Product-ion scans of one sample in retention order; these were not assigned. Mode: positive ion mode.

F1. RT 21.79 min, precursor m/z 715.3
mz_values = np.array([299.0, 547.2, 562.8, 598.7, 627.4, 647.0, 665.5, 668.9, 678.9, 689.8])
intensity_values = np.array([0.27, 0.40, 0.43, 0.37, 0.37, 0.65, 1.00, 0.43, 0.29, 0.45])

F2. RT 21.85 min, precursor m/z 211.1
mz_values = np.array([70.1, 85.9, 138.0, 140.3, 155.1, 166.1, 167.1, 183.0, 193.0, 194.0])
intensity_values = np.array([0.24, 0.19, 0.16, 0.12, 0.07, 0.14, 0.07, 1.00, 0.24, 0.17])

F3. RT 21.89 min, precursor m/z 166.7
mz_values = np.array([80.9, 93.0, 97.2, 125.7, 142.8, 143.7, 149.0, 161.0, 161.8, 165.1])
intensity_values = np.array([0.13, 0.20, 0.15, 0.69, 1.00, 0.99, 0.25, 0.34, 0.21, 0.14])

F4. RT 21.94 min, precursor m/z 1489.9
mz_values = np.array([1117.0, 1134.3, 1251.4, 1321.2, 1421.3, 1422.6, 1428.9, 1452.6, 1453.6, 1471.3])
intensity_values = np.array([0.20, 0.22, 0.50, 0.50, 0.23, 0.30, 0.22, 1.00, 0.20, 0.95])

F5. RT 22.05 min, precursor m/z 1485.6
mz_values = np.array([731.4, 932.5, 1079.1, 1123.4, 1215.4, 1289.0, 1291.0, 1300.8, 1423.4, 1452.3])
intensity_values = np.array([1.00, 0.38, 0.30, 0.50, 0.80, 0.45, 0.66, 0.45, 0.87, 0.37])

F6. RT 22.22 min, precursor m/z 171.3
mz_values = np.array([89.0, 92.0, 113.5, 125.9, 137.7, 143.1, 144.1, 153.0, 167.7, 169.3])
intensity_values = np.array([0.46, 0.85, 0.22, 0.57, 0.20, 0.28, 0.60, 0.30, 1.00, 0.19])

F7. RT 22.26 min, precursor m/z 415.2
mz_values = np.array([298.4, 325.9, 344.7, 345.4, 367.9, 368.8, 371.1, 387.8, 397.8, 415.2])
intensity_values = np.array([0.20, 0.19, 1.00, 0.26, 0.64, 0.23, 0.17, 0.17, 0.34, 0.30])

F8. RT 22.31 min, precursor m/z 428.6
mz_values = np.array([197.8, 199.6, 212.0, 257.3, 357.3, 358.6, 364.2, 384.2, 410.4, 411.2])
intensity_values = np.array([0.13, 0.11, 0.19, 0.09, 0.13, 1.00, 0.14, 0.11, 0.23, 0.22])

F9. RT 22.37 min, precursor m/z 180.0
mz_values = np.array([90.8, 133.2, 137.6, 151.0, 155.4, 161.1, 162.0, 163.0, 163.9, 165.2])
intensity_values = np.array([0.30, 0.40, 0.28, 0.82, 0.67, 1.00, 0.53, 0.54, 0.39, 0.50])

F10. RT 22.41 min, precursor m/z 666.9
mz_values = np.array([353.5, 435.3, 534.1, 566.9, 601.0, 609.1, 622.5, 623.2, 649.1, 666.7])
intensity_values = np.array([0.39, 1.00, 0.45, 0.56, 0.33, 0.30, 0.25, 0.32, 0.81, 0.68])

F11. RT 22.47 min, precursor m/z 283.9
mz_values = np.array([114.9, 130.1, 132.1, 153.0, 166.9, 170.0, 238.8, 256.0, 265.2, 266.8])
intensity_values = np.array([0.06, 1.00, 0.36, 0.07, 0.02, 0.25, 0.10, 0.06, 0.02, 0.15])

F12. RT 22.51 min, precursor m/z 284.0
mz_values = np.array([115.0, 125.1, 130.1, 132.1, 153.0, 170.0, 238.8, 256.1, 266.9])
intensity_values = np.array([0.04, 0.03, 1.00, 0.26, 0.04, 0.27, 0.11, 0.03, 0.06])

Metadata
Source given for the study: lichen-associated bacterial communities
MS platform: Ion trap LC/MS Thermo
Preparation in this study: Bacterial extracts analysed by LC-MS on a Thermo ion trap instrument in positive ionisation mode.
This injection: method: positive mode, ion trap LC-MS
Dataset: lichen-associated bacterial communities extracts positive mode
MassIVE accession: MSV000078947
